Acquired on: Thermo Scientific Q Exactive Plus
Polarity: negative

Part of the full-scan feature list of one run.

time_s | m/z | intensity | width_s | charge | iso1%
50 | 161.0092 | 4.8e5 | 2 | - | -
50 | 442.1564 | 4.5e5 | 3 | - | -
50 | 632.2037 | 4.5e5 | 2 | - | -
50 | 723.2197 | 4.4e5 | 5 | - | -
50 | 456.1357 | 4.3e5 | 2 | - | -
50 | 987.3442 | 3.8e5 | 3 | - | -
50 | 530.1727 | 3.8e5 | 3 | - | -
50 | 905.3063 | 3.8e5 | 3 | - | -
50 | 610.1653 | 3.6e5 | 2 | - | -
50 | 253.0930 | 3.4e5 | 3 | - | -
50 | 401.1303 | 3.2e5 | 7 | - | -
50 | 349.1614 | 3.1e5 | 3 | - | -
50 | 325.1145 | 3.1e5 | 5 | - | -
50 | 261.0732 | 3.1e5 | 3 | - | -
50 | 399.1152 | 3.1e5 | 4 | - | -
50 | 491.1623 | 2.9e5 | 5 | - | -
50 | 278.1244 | 2.9e5 | 3 | - | -
50 | 261.1093 | 2.5e5 | 3 | - | -
50 | 248.0778 | 2.5e5 | 5 | - | -
50 | 190.0359 | 2.4e5 | 5 | - | -
50 | 249.0617 | 2.3e5 | 3 | - | -
50 | 283.1036 | 2.2e5 | 13 | - | -
50 | 332.1465 | 1.8e5 | 6 | - | -
51 | 243.0986 | 1.1e6 | 5 | - | -
51 | 193.0717 | 9.8e5 | 4 | - | -
51 | 204.0877 | 9.6e5 | 5 | - | -
51 | 160.0615 | 9.2e5 | 8 | - | -
51 | 273.1457 | 8.9e5 | 2 | - | -
51 | 915.3362 | 7.8e5 | 3 | - | -
51 | 343.1246 | 7.8e5 | 9 | - | -
51 | 273.1092 | 7.5e5 | 3 | - | -
51 | 749.2558 | 7.3e5 | 2 | - | -
51 | 215.1039 | 7.3e5 | 3 | - | -
51 | 693.2069 | 7.2e5 | 3 | - | -
51 | 623.1589 | 5.5e5 | 3 | - | -
51 | 230.0668 | 5.3e5 | 3 | - | -
51 | 114.0559 | 5.3e5 | 5 | - | -
51 | 495.1836 | 5.2e5 | 2 | - | -
51 | 204.0514 | 5.1e5 | 3 | - | -
51 | 259.1299 | 5.0e5 | 2 | - | -
51 | 99.0087 | 4.9e5 | 5 | - | -
51 | 144.0665 | 4.8e5 | 4 | - | -
51 | 234.0620 | 4.7e5 | 4 | - | -
51 | 837.2984 | 4.6e5 | 3 | - | -
51 | 97.4392 | 4.4e5 | 8 | - | -
51 | 785.2352 | 4.3e5 | 2 | - | -
51 | 171.0412 | 4.1e5 | 5 | - | -
51 | 303.0835 | 4.1e5 | 5 | - | -
51 | 230.0306 | 4.1e5 | 3 | - | -
51 | 158.0459 | 4.0e5 | 6 | - | -
51 | 171.0299 | 3.7e5 | 3 | - | -
51 | 170.0459 | 3.6e5 | 5 | - | -
51 | 468.1512 | 3.5e5 | 4 | - | -
51 | 791.2681 | 3.3e5 | 2 | - | -
51 | 947.3002 | 3.2e5 | 3 | - | -
51 | 587.1827 | 2.8e5 | 4 | - | -
51 | 157.0130 | 2.7e5 | 6 | - | -
51 | 427.1097 | 2.7e5 | 3 | - | -
51 | 116.0352 | 2.6e5 | 5 | - | -
51 | 1119.3695 | 2.4e5 | 4 | - | -
51 | 234.0982 | 2.2e5 | 6 | - | -
51 | 142.0509 | 2.2e5 | 9 | - | -
52 | 324.0936 | 9.9e5 | 4 | - | -
52 | 186.0409 | 7.6e5 | 4 | - | -
52 | 283.0672 | 6.2e5 | 2 | - | -
52 | 292.1402 | 3.3e5 | 5 | - | -
52 | 357.0763 | 8.4e5 | 5 | 1 | 16
52 | 185.0455 | 2.3e5 | 4 | - | -
52 | 115.0399 | 1.6e5 | 6 | - | -
52 | 253.9994 | 1.6e5 | 6 | - | -
53 | 90.0277 | 7.8e5 | 5 | 1 | 15
53 | 239.0773 | 5.7e5 | 6 | - | -
53 | 354.1408 | 5.6e5 | 5 | - | -
53 | 413.1304 | 5.3e5 | 5 | - | -
53 | 264.0281 | 4.0e5 | 7 | - | -
53 | 159.0663 | 3.5e5 | 6 | - | -
53 | 431.1414 | 2.9e5 | 7 | - | -
53 | 453.0653 | 2.6e5 | 8 | - | -
53 | 212.9211 | 9.6e4 | 6 | - | -
54 | 277.0598 | 7.2e5 | 7 | 1 | 13
54 | 313.1142 | 6.9e5 | 7 | - | -
54 | 172.9858 | 6.2e5 | 5 | - | -
54 | 159.0299 | 5.4e5 | 6 | - | -
54 | 333.0941 | 3.9e5 | 5 | - | -
54 | 217.0122 | 3.3e5 | 3 | - | -
54 | 187.0249 | 3.3e5 | 3 | - | -
54 | 162.9571 | 2.0e5 | 3 | - | -
54 | 215.0562 | 1.9e5 | 7 | - | -
54 | 294.1194 | 1.7e5 | 3 | - | -
54 | 375.1411 | 1.7e5 | 5 | - | -
55 | 331.1148 | 5.0e5 | 6 | - | -
55 | 188.0929 | 3.8e5 | 8 | - | -
55 | 179.0022 | 2.6e5 | 5 | - | -
55 | 173.0456 | 2.6e5 | 7 | - | -
55 | 232.0052 | 1.7e5 | 7 | - | -
55 | 186.0773 | 1.4e5 | 4 | - | -
55 | 215.1402 | 1.2e5 | 4 | - | -
55 | 262.1297 | 1.1e5 | 5 | - | -
55 | 146.0653 | 1.1e5 | 4 | - | -
55 | 327.1299 | 1.0e5 | 6 | - | -
